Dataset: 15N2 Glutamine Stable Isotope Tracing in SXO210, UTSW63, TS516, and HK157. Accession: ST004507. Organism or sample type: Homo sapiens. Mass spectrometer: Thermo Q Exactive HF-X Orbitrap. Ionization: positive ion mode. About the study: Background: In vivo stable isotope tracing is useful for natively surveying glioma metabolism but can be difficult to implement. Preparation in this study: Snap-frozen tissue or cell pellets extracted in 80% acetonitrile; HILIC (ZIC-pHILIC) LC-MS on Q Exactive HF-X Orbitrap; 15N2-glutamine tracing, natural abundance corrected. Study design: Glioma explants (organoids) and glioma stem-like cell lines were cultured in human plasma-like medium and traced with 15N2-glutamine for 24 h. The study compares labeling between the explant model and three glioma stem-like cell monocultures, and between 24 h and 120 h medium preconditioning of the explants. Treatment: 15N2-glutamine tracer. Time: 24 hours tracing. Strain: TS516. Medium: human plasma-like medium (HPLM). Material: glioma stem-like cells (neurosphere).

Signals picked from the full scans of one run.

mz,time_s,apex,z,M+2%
147.086,473,2.8e5,-,-
369.019,473,2.6e5,-,-
205.129,473,2.4e5,-,-
580.021,473,1.7e5,-,-
384.992,473,1.7e5,-,-
224.985,473,7.7e4,-,-
140.001,473,7.5e4,-,-
77.622,473,6.1e4,-,-
147.087,474,2.7e5,-,-
147.089,474,2.2e5,-,-
140.985,474,1.3e5,-,-
165.050,475,1.8e5,-,-
93.021,475,7.2e4,-,-
87.044,476,3.4e5,-,-
264.972,476,1.2e5,-,-
361.048,476,1.0e5,-,-
248.998,476,8.1e4,-,-
72.081,476,5.9e4,-,-
345.074,477,1.2e5,-,-
344.064,477,8.2e4,-,-
377.022,477,5.0e4,-,-
80.948,478,2.2e5,-,-
473.118,478,1.6e5,1,-
128.953,478,8.6e4,-,-
78.955,478,7.3e4,-,-
495.100,478,7.1e4,-,-
517.082,478,5.1e4,-,-
114.892,478,4.8e4,-,-
105.074,478,4.5e4,-,-
100.075,478,4.3e4,-,-
244.932,478,4.1e4,-,-
94.929,478,4.1e4,-,-
320.872,478,4.0e4,-,-
398.849,478,3.6e4,-,-
157.108,478,3.1e4,-,-
87.055,479,3.5e5,-,-
116.034,479,2.0e5,-,-
104.087,479,1.3e5,-,-
144.927,479,9.3e4,-,-
347.032,479,8.4e4,-,-
82.945,479,7.9e4,-,-
104.127,479,6.2e4,-,-
331.059,479,6.0e4,-,-
194.996,479,6.0e4,-,-
133.032,479,5.9e4,-,-
204.044,479,5.0e4,-,-
234.982,479,4.1e4,-,-
157.133,479,3.9e4,-,-
199.038,479,3.8e4,-,-
171.016,481,2.2e5,-,-
331.044,481,9.3e4,-,-
76.027,481,7.6e4,-,-
88.050,481,7.0e4,-,-
123.084,481,6.4e4,-,-
250.956,481,6.1e4,-,-
304.898,481,6.1e4,-,-
227.063,481,5.5e4,-,-
128.070,481,4.4e4,-,-
353.026,481,3.6e4,-,-
120.003,482,8.4e4,-,-
208.117,482,8.0e4,-,-
374.036,482,7.7e4,-,-
390.009,482,7.4e4,-,-
253.044,482,5.5e4,-,-
84.081,482,4.1e4,-,-
284.031,483,2.3e5,-,-
157.080,483,1.3e5,-,-
244.010,483,9.7e4,-,-
269.127,484,1.8e5,-,-
300.005,484,1.3e5,-,-
242.125,485,1.9e5,-,-
575.098,486,3.6e5,-,-
91.783,486,3.0e5,-,-
758.163,486,2.9e5,-,-
137.132,486,1.7e5,-,-
119.064,486,1.3e5,-,-
141.113,488,4.3e5,-,-
183.419,488,3.5e5,-,-
349.066,488,3.3e5,-,-
263.049,488,3.0e5,-,-
114.054,488,1.6e5,-,-
146.981,488,1.4e5,-,-
77.578,488,1.3e5,-,-
291.063,489,4.8e5,-,-
569.089,489,3.9e5,-,-
736.182,489,3.2e5,-,-
114.066,489,3.0e5,-,-
224.026,489,2.9e5,-,-
114.073,489,2.6e5,-,-
166.026,489,2.5e5,-,-
91.054,489,2.4e5,-,-
300.859,489,2.4e5,-,-
559.156,489,2.4e5,-,-
140.010,489,2.0e5,-,-
403.131,489,1.9e5,-,-
142.032,489,1.9e5,-,-
166.062,489,1.7e5,-,-
238.044,489,1.6e5,-,-
561.102,489,1.6e5,-,-
80.309,489,1.2e5,-,-
